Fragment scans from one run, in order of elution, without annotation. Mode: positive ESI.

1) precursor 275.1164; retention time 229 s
40.9623 25; 51.0745 25; 56.0492 25; 57.0734 25; 61.0123 25; 70.0655 75; 85.0160 25; 87.0626 25; 88.0396 25; 96.9191 25; 98.9762 100; 104.0578 75; 116.0726 100; 132.9814 50; 155.0312 50; 156.9497 50; 249.8426 50; 258.0729 50

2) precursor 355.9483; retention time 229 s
69.0691 15; 97.0284 15; 98.9790 15; 116.0741 29; 136.0818 15; 183.0073 15; 190.1287 15; 223.9811 15; 229.9495 15; 238.0084 29; 243.0607 15; 249.1500 15; 256.9723 100; 263.1617 15; 278.9633 15; 286.9678 15; 287.9066 29; 342.9140 29

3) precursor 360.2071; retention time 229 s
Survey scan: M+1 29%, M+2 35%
70.0643 40; 73.9553 20; 76.1076 20; 120.0812 40; 142.0309 20; 172.9348 20; 179.0046 20; 182.9845 20; 184.9479 100; 187.8817 20; 210.9835 40; 213.1303 40; 214.9561 100; 226.9608 20; 227.9718 20; 228.9978 80; 256.9746 100; 301.0152 40

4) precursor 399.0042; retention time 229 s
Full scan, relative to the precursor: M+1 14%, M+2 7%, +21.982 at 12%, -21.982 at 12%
183.1557 21; 184.9479 21; 194.9315 21; 198.9688 21; 226.9608 31; 236.9451 31; 238.9634 31; 244.9751 52; 256.9836 31; 266.9576 100; 278.9563 42; 284.9691 21; 286.1851 21; 294.9552 21; 308.9696 31; 316.9977 57; 338.9800 60; 340.9182 55

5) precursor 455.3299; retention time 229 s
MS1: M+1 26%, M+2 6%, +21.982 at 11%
88.0462 13; 95.0904 13; 98.9901 13; 116.0408 26; 123.1217 26; 127.0638 13; 129.0437 13; 134.0500 52; 137.1314 13; 153.1019 13; 166.8843 13; 176.0181 26; 191.0717 39; 256.9723 26; 265.2588 39; 274.9872 26; 294.2966 100; 322.2867 26

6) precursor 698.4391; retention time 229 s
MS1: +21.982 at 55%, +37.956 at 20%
98.0249 33; 122.0760 33; 126.1387 33; 149.9982 33; 169.1029 33; 191.0736 67; 213.1242 33; 229.8493 33; 247.2084 33; 256.0990 33; 284.1962 33; 294.2846 67; 295.1218 33; 312.2018 33; 326.7094 33; 353.9790 33; 369.2298 67; 387.2486 100

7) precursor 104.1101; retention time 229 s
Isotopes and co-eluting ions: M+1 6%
41.0415 4; 42.0451 4; 43.0212 4; 43.9163 4; 44.0496 29; 45.0353 19; 46.0406 4; 51.9115 4; 53.9698 4; 55.0740 4; 56.0545 4; 58.0672 53; 59.0761 9; 59.9368 4; 60.0827 100; 62.9540 4; 68.9279 4; 104.1079 19

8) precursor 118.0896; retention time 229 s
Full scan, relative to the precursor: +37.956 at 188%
41.0433 3; 42.0351 4; 43.0443 3; 44.0645 4; 45.0580 4; 46.8980 3; 55.0562 4; 56.0482 4; 58.0661 100; 59.0739 59; 59.9270 4; 60.0827 12; 65.9470 4; 72.0843 4; 91.0570 12; 95.0356 4; 102.0235 4; 118.0859 12

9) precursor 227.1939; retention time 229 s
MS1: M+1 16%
44.9072 11; 46.0644 11; 58.0672 22; 70.0655 100; 72.0462 22; 73.9432 11; 82.0350 11; 83.0513 11; 84.0843 22; 85.0017 11; 89.1070 11; 111.0854 22; 112.0785 22; 113.0059 33; 114.0961 33; 154.9419 22; 157.1381 33; 185.1753 22

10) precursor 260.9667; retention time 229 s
66.8873 6; 71.9412 6; 85.0341 6; 89.0778 6; 97.0644 6; 98.9775 100; 99.9783 12; 101.9525 6; 102.9725 12; 113.0342 12; 117.8569 6; 136.0621 6; 142.8830 6; 157.0483 6; 180.2100 6; 185.9257 6; 218.9512 6; 220.9145 6

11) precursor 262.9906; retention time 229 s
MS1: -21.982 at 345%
69.0318 25; 70.0678 25; 85.0095 25; 97.0672 25; 98.9775 25; 99.9741 25; 101.0110 50; 101.9440 25; 104.9945 100; 107.0508 25; 107.8958 25; 111.0054 50; 115.0272 25; 118.9396 25; 120.0642 25; 131.9236 25; 142.0460 25; 232.0919 50

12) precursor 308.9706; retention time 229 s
42.0351 21; 57.0193 10; 59.0609 100; 98.9775 21; 100.9927 21; 104.8707 21; 107.0915 10; 122.0791 21; 128.9814 10; 136.0244 10; 142.0326 10; 143.0561 10; 145.1633 10; 152.9054 10; 170.0746 21; 194.9354 31; 211.0753 21; 227.0136 21

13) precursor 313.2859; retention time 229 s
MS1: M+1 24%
53.9791 50; 57.0744 50; 59.0437 50; 60.0261 50; 85.1002 50; 91.0584 100; 133.1014 50; 136.0670 50; 154.0423 50; 168.9676 50; 175.1057 50; 186.9754 50; 198.9885 50; 199.9869 50; 241.1953 50; 251.8346 50; 252.9241 50; 253.0449 100

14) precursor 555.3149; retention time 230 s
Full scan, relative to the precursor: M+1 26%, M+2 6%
64.9080 6; 98.9817 6; 100.9051 6; 109.1021 6; 155.0137 100; 155.1642 13; 162.8243 6; 214.9581 13; 239.2371 13; 286.9820 19; 313.2828 71; 317.0752 19; 327.6549 13; 393.2480 19; 401.2956 13; 475.7045 13; 486.3878 13; 537.2982 13

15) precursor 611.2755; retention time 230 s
72.0509 11; 116.1528 11; 118.1272 11; 155.0137 23; 163.8661 11; 180.1741 11; 184.0716 11; 191.9195 11; 214.0916 11; 221.0858 23; 222.0900 34; 281.0656 23; 282.0703 23; 313.2828 34; 355.0797 34; 356.0841 45; 490.0583 23; 611.2686 100

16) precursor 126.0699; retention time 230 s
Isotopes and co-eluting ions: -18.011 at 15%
41.0064 50; 42.0324 43; 48.0630 43; 54.0070 43; 54.9645 43; 56.9503 50; 58.0404 43; 61.0803 43; 62.9674 50; 64.0335 50; 78.0967 50; 81.0489 100; 83.0488 50; 84.0830 50; 84.9978 50; 109.0492 50; 110.9195 100; 114.1396 50

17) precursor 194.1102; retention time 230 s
42.0260 100; 44.0421 100; 59.0555 100; 69.0353 100; 70.9541 100; 86.0649 100; 88.0356 100; 97.0713 100; 98.0597 100; 101.9596 100; 124.0528 100; 128.0542 100; 134.0971 100; 136.0817 100; 148.0851 100; 149.0341 100; 150.0790 100; 179.8611 100

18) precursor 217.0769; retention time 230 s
42.9945 4; 45.0335 8; 46.0597 8; 54.9885 4; 60.9036 4; 62.9752 4; 69.0680 4; 71.9520 4; 74.9473 4; 83.0552 8; 84.0456 8; 86.9669 4; 98.9775 100; 100.0079 4; 101.0661 4; 111.0439 12; 127.0859 4; 136.9849 4

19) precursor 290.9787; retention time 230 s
52.0757 20; 57.0798 20; 67.9918 20; 79.9670 20; 98.9775 100; 138.9062 20; 148.0834 20; 150.9359 20; 151.0534 20; 152.1054 20; 158.9331 20; 161.0912 20; 162.9158 20; 166.9641 20; 167.9735 20; 173.9508 20; 175.0220 20; 179.9780 20

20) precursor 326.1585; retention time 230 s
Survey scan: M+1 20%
58.0072 2; 59.0512 4; 66.0475 2; 70.0655 2; 76.9287 2; 79.0360 2; 88.0409 2; 98.9747 6; 105.9645 2; 124.0544 4; 129.9985 2; 131.9721 2; 134.9692 2; 136.0703 4; 151.0896 2; 154.9349 2; 194.1122 100; 256.9880 4

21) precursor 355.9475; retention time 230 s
59.0620 11; 73.0793 11; 97.8913 11; 98.9775 11; 112.0562 11; 119.0837 11; 125.0221 11; 129.0405 22; 139.8569 11; 155.1974 11; 194.1082 43; 214.9684 22; 238.0040 22; 255.0272 22; 256.9723 100; 287.9017 43; 342.9087 22; 343.9192 22

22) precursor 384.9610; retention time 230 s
59.0491 50; 63.0600 50; 157.0606 50; 184.0773 50; 199.8061 50; 202.0332 50; 212.9785 50; 220.9688 50; 222.7586 50; 226.1125 50; 247.2746 50; 252.9107 50; 254.9487 50; 256.9655 50; 258.9088 50; 263.9762 50; 264.9727 100; 272.7939 50

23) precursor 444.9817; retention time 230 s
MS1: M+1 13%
42.0278 9; 45.9882 9; 59.9303 9; 60.0598 9; 113.1149 9; 116.1135 18; 128.9686 9; 193.0504 9; 223.8401 9; 231.0867 9; 243.0431 9; 254.9330 9; 279.1064 9; 286.9868 18; 312.9371 100; 330.9473 27; 354.9287 27; 384.9482 37

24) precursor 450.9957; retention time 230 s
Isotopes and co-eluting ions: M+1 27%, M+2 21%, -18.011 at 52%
92.8927 50; 135.0084 100; 141.1396 50; 157.8930 50; 170.8563 50; 174.9513 50; 192.8649 50; 196.8394 50; 232.9748 50; 235.1658 50; 236.9428 50; 241.1582 50; 259.8096 50; 261.9979 50; 266.2140 50; 270.8799 50; 285.9996 50; 308.9819 100

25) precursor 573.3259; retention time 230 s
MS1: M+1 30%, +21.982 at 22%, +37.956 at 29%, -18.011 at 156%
155.0154 27; 221.7571 13; 243.0365 13; 248.9636 13; 254.9711 13; 261.0457 13; 275.2505 13; 309.3155 13; 313.2852 100; 314.2835 13; 345.1661 13; 359.8438 13; 362.6512 27; 379.3273 13; 380.9549 13; 388.3001 13; 390.9688 13; 406.0420 13

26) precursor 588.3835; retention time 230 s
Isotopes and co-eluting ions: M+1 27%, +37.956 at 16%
67.1001 12; 69.8844 12; 111.9387 12; 155.0154 12; 170.0875 12; 179.1061 12; 206.0744 12; 210.8427 12; 219.1841 12; 231.9163 23; 237.2285 23; 239.2175 12; 311.2736 100; 313.2927 23; 462.4341 23; 466.9602 23; 526.9664 23; 553.3493 23

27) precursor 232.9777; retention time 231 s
56.0577 33; 57.0342 33; 70.0644 33; 71.0536 33; 74.0618 100; 79.9910 33; 82.9989 33; 85.0316 67; 86.0976 67; 89.9595 33; 95.0645 33; 98.9832 33; 101.9157 33; 109.1433 33; 109.9877 33; 111.0796 33; 127.0243 67; 141.0146 67

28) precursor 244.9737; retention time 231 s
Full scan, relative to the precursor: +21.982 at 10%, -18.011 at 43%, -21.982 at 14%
56.9673 16; 70.0679 33; 80.0526 16; 84.0818 16; 85.0290 100; 86.0350 73; 101.0606 16; 102.0420 60; 102.9683 66; 112.0534 25; 112.9253 25; 113.0583 25; 114.0422 25; 116.0788 25; 131.9512 16; 142.0344 97; 144.0615 16; 154.9386 59

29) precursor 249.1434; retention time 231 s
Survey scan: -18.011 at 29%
56.9663 50; 59.0632 25; 60.0447 25; 71.0975 25; 74.9765 50; 77.0164 25; 80.1004 25; 82.9183 25; 85.0329 50; 86.0324 25; 92.9701 25; 94.0559 25; 98.9790 100; 101.0013 25; 103.0596 75; 106.9681 75; 112.9253 25; 244.3092 50

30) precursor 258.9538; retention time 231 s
55.9410 25; 56.0788 25; 72.9521 25; 82.0529 25; 84.0367 25; 93.0527 25; 98.9790 75; 99.9813 50; 100.9787 25; 109.0141 25; 110.0437 25; 112.9268 50; 113.9897 25; 118.9796 50; 126.0694 100; 127.0765 50; 140.0766 50; 155.0681 100

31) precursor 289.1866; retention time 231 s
57.0342 20; 60.0839 20; 66.0453 20; 95.0426 20; 98.9804 20; 100.0417 100; 100.9377 20; 119.0854 20; 127.0639 20; 129.9891 20; 136.0425 20; 146.9246 20; 153.0395 40; 154.9456 20; 155.8443 20; 156.0409 20; 156.9322 20; 189.9506 40

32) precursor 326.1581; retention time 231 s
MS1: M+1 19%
55.9630 3; 59.0502 5; 70.0667 3; 81.0503 5; 86.0559 3; 86.9185 3; 110.1307 3; 112.9029 3; 124.0514 3; 131.0214 3; 133.8907 3; 137.9754 3; 143.0798 3; 149.0548 3; 151.0967 3; 188.9312 5; 194.1104 100; 194.9415 3

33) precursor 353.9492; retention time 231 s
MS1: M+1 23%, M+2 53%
42.0342 16; 46.9202 16; 57.0342 16; 59.0643 62; 60.0501 16; 62.9295 31; 80.9036 16; 103.8544 16; 194.1124 31; 198.9828 31; 221.9709 31; 238.9570 31; 285.9144 100; 293.9836 31; 312.9176 62; 313.9203 46; 340.9341 62; 341.9078 46

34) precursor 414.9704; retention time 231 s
43.0499 14; 54.9583 27; 76.9362 14; 98.9748 14; 150.9603 14; 152.9160 14; 173.9344 14; 180.9070 14; 189.9254 14; 196.1265 14; 198.9650 14; 214.9666 27; 236.9496 41; 256.9725 100; 270.9173 27; 303.7795 27; 308.9748 27; 311.9885 27

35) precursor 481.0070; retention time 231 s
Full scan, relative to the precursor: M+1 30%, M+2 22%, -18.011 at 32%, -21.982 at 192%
63.9672 33; 66.0213 33; 110.0732 33; 130.9635 33; 132.0853 33; 135.0069 33; 139.9086 33; 148.1383 33; 156.1199 33; 171.8112 33; 173.1383 67; 226.2036 33; 230.1543 33; 256.9703 67; 308.9649 100; 360.9675 67; 398.9852 67; 420.9797 67

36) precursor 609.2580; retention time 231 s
164.1218 33; 166.0069 33; 168.1304 33; 174.2162 33; 175.9381 33; 178.8300 33; 184.1252 33; 196.2308 33; 198.0719 33; 218.1349 33; 221.1759 33; 230.8008 33; 235.7591 33; 429.1913 100; 475.7173 67; 486.9278 67; 488.9581 67; 589.8175 67

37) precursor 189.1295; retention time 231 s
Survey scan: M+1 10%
44.0506 14; 56.9663 57; 58.0683 28; 62.9752 28; 69.0727 42; 72.0462 28; 73.0710 14; 74.9048 14; 79.9118 14; 84.0882 28; 86.0963 100; 87.0574 28; 92.0563 14; 97.0686 14; 98.9804 83; 101.0747 28; 106.9695 28; 143.1235 28

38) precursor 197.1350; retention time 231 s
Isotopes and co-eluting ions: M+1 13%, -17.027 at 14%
55.0532 11; 56.0451 6; 56.9673 11; 67.0415 6; 70.0667 22; 70.9624 11; 79.0523 6; 82.0656 48; 84.0174 6; 87.0561 6; 95.0617 6; 107.0553 11; 122.0870 17; 142.9588 17; 151.1261 100; 152.0622 11; 152.9317 11; 197.1375 31

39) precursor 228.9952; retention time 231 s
56.9641 25; 59.0480 25; 69.0715 25; 70.0667 75; 74.9364 25; 82.0707 25; 83.9749 25; 85.9086 25; 86.0976 100; 87.9527 25; 95.0617 25; 98.9623 25; 102.9284 50; 116.0697 75; 138.9544 50; 146.9212 75; 151.1278 50; 183.0968 75

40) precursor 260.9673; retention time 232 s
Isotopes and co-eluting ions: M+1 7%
67.0542 12; 70.0620 12; 76.0390 12; 93.0500 12; 98.9804 100; 99.9855 12; 102.9726 24; 112.0266 12; 114.9399 12; 129.0071 12; 135.0379 12; 135.9573 12; 140.9979 12; 143.0260 12; 158.0363 12; 183.1006 24; 201.0538 12; 204.2448 12

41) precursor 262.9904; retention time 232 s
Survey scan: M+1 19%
56.9440 33; 83.0002 33; 98.9846 33; 101.9483 33; 104.9947 67; 112.0667 67; 115.0243 67; 120.0628 33; 127.0005 33; 128.1450 33; 134.8633 33; 142.0361 67; 143.0210 33; 166.9480 33; 175.0129 33; 200.1144 33; 207.1210 33; 232.0900 100

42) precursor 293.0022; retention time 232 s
59.0610 50; 71.9783 25; 75.0216 25; 93.0731 25; 101.0606 25; 108.0507 25; 135.0086 100; 147.9656 25; 160.9541 25; 204.0159 25; 209.8706 25; 210.9613 25; 211.8235 25; 212.0527 25; 217.8652 25; 232.9880 25; 261.0255 25; 279.2359 50

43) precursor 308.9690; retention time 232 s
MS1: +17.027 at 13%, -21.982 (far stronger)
59.0599 100; 81.0465 14; 95.0631 14; 95.8746 14; 98.9790 28; 122.0730 14; 128.1466 14; 128.9911 28; 134.9547 14; 140.9428 14; 142.0160 14; 143.0395 14; 143.9334 14; 150.9810 14; 170.0748 28; 183.0056 28; 189.0143 28; 194.9258 42

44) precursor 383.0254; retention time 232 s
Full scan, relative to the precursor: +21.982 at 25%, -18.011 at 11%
72.0844 20; 86.0024 20; 98.9790 20; 115.0786 20; 122.8615 20; 135.0037 40; 138.9958 20; 157.0432 20; 178.9521 20; 183.0911 20; 196.9639 20; 207.1129 20; 215.7813 20; 250.9770 60; 256.9658 40; 292.9844 100; 323.0038 100; 341.1469 40

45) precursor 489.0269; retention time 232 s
110.1100 25; 118.9811 25; 125.8848 25; 130.0724 25; 181.7776 25; 189.1264 25; 194.9827 25; 208.2349 25; 210.8164 25; 214.1700 25; 238.8745 25; 246.1160 25; 248.1486 25; 249.0992 25; 315.9029 50; 338.9596 100; 368.9871 50; 429.0195 100

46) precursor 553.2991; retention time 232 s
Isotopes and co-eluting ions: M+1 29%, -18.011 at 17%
80.1105 33; 135.1098 33; 137.1331 33; 155.0173 100; 165.1136 33; 182.8877 33; 237.2352 67; 245.8537 33; 282.0776 33; 286.9728 33; 301.0374 33; 311.2690 100; 313.1936 33; 313.7161 33; 317.0780 33; 318.9853 33; 356.0818 33; 359.9962 67

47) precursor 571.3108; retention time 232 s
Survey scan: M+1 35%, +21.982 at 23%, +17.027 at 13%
60.0273 15; 98.9651 15; 155.0156 30; 182.9105 15; 185.1220 15; 210.2373 15; 236.1520 15; 237.2266 15; 265.8796 15; 284.0520 15; 305.0840 15; 311.2641 100; 322.0902 15; 338.3053 15; 342.9221 15; 374.0444 15; 378.9529 15; 450.9889 46

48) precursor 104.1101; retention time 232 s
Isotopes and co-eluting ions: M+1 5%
40.0082 3; 43.0231 3; 44.0496 20; 45.0353 17; 48.0776 3; 50.0602 3; 50.9932 3; 53.0324 3; 54.0008 3; 54.9530 3; 56.9323 3; 57.8906 3; 58.0661 100; 59.0750 10; 59.9184 3; 60.0838 67; 69.8797 3; 104.1122 14

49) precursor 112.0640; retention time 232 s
40.0206 11; 42.0369 6; 43.0295 100; 51.0605 11; 52.0210 11; 53.0129 17; 56.0482 6; 58.9951 6; 60.0860 11; 62.9629 6; 65.0428 6; 67.0219 6; 68.0254 22; 69.0470 11; 70.0408 68; 83.0578 11; 95.0260 28; 112.0651 22

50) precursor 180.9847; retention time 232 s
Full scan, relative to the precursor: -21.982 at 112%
54.9864 7; 71.9532 3; 98.9776 100

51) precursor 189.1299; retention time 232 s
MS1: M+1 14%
43.0554 3; 54.9874 12; 56.9652 4; 58.0319 3; 62.9741 3; 64.9601 3; 69.0691 3; 71.9532 4; 72.0855 3; 86.1014 7; 98.9762 100; 100.9927 4; 103.0295 3; 106.9680 4; 116.9905 3; 143.1234 3

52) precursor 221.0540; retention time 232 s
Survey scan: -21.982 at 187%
43.0554 100; 45.9091 50; 62.9774 50; 63.0812 50; 95.9090 50; 98.9776 100; 102.9725 50; 119.0638 50; 134.0809 50; 137.0869 50; 145.0414 50; 146.9330 50; 154.9315 50; 158.0891 50; 168.0373 50; 182.7811 50; 189.0895 50; 191.0872 50

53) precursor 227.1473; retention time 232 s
56.0513 10; 56.9630 10; 59.0502 10; 70.0667 10; 76.9645 10; 84.0843 100; 84.9953 21; 94.0245 10; 96.0852 10; 96.9454 10; 97.0824 10; 100.0922 10; 102.9711 21; 112.9267 21; 126.0282 21; 129.1060 21; 181.1394 21; 227.1492 31

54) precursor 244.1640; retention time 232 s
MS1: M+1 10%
60.0838 3; 83.0501 8; 85.0303 100; 112.0518 11

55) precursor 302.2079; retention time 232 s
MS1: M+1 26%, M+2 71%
46.0664 25; 55.0542 50; 59.0610 25; 70.0667 50; 81.0705 25; 98.9776 100; 99.0838 50; 102.9696 75; 112.0547 25; 124.9137 25; 136.0736 25; 143.1267 25; 143.9265 25; 145.0617 25; 172.9477 50; 196.9538 50; 256.9745 75; 260.9731 50

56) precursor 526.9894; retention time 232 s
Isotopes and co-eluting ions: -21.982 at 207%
57.9431 25; 63.8964 25; 66.9149 25; 90.9083 25; 121.0503 25; 159.1033 25; 169.0152 25; 207.1107 25; 252.2095 25; 256.8845 25; 282.0302 25; 308.9671 50; 311.7227 25; 384.9593 50; 394.9555 50; 412.9613 50; 461.3951 50; 466.9755 100

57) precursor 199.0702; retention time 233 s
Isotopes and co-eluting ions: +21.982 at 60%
41.9723 17; 54.9874 17; 56.9673 17; 57.0713 17; 69.0376 17; 73.0865 17; 74.9351 17; 81.0363 33; 85.9502 17; 98.9762 100; 99.9896 33; 101.1227 17; 108.1354 17; 112.9252 33; 116.9525 33; 126.9703 84; 144.9636 33; 181.1432 33

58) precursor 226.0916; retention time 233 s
43.0194 19; 43.9694 10; 59.0491 10; 62.8916 10; 65.0270 10; 77.0373 10; 79.0572 19; 82.9976 19; 84.0070 10; 95.0342 10; 97.0838 10; 102.0121 19; 102.9711 48; 110.0731 100; 111.0099 19; 112.0071 19; 125.0394 19; 156.0794 29

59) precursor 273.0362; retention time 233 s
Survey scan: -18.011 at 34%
46.0673 6; 54.9864 6; 71.9591 6; 86.0871 6; 98.9762 100; 103.8901 13; 116.9935 6; 120.9529 6; 122.0388 6; 123.0625 6; 130.9843 6; 134.0646 6; 138.9692 6; 152.0707 6; 154.9647 6; 172.9458 6; 193.1403 6; 200.9720 6

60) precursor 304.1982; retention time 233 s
69.0738 100; 74.0617 67; 82.0465 33; 85.0264 33; 86.1027 67; 91.0571 33; 94.0177 33; 142.1315 33; 143.0007 67; 156.9532 33; 165.1044 33; 173.0993 67; 180.7821 33; 191.1202 33; 204.1221 33; 218.9471 33; 231.9464 33; 237.0381 33

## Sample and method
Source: Homo sapiens
Acquired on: ABI Sciex 6600 TripleTOF
Study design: Untargeted metabolomics of MCF-7 breast cancer cells comparing control cells with YEATS4 knockdown cells. The study tests how this histone crotonylation reader affects fatty acid metabolism. Pooled QC samples were also run.
Strain: MCF-7
Material: breast cancer cells
Genotype: wild type
Sample: chromatography: Reversed phase; ACQUITY UPLC BEH Amide (100 x 2.1mm,1.7um)
Study: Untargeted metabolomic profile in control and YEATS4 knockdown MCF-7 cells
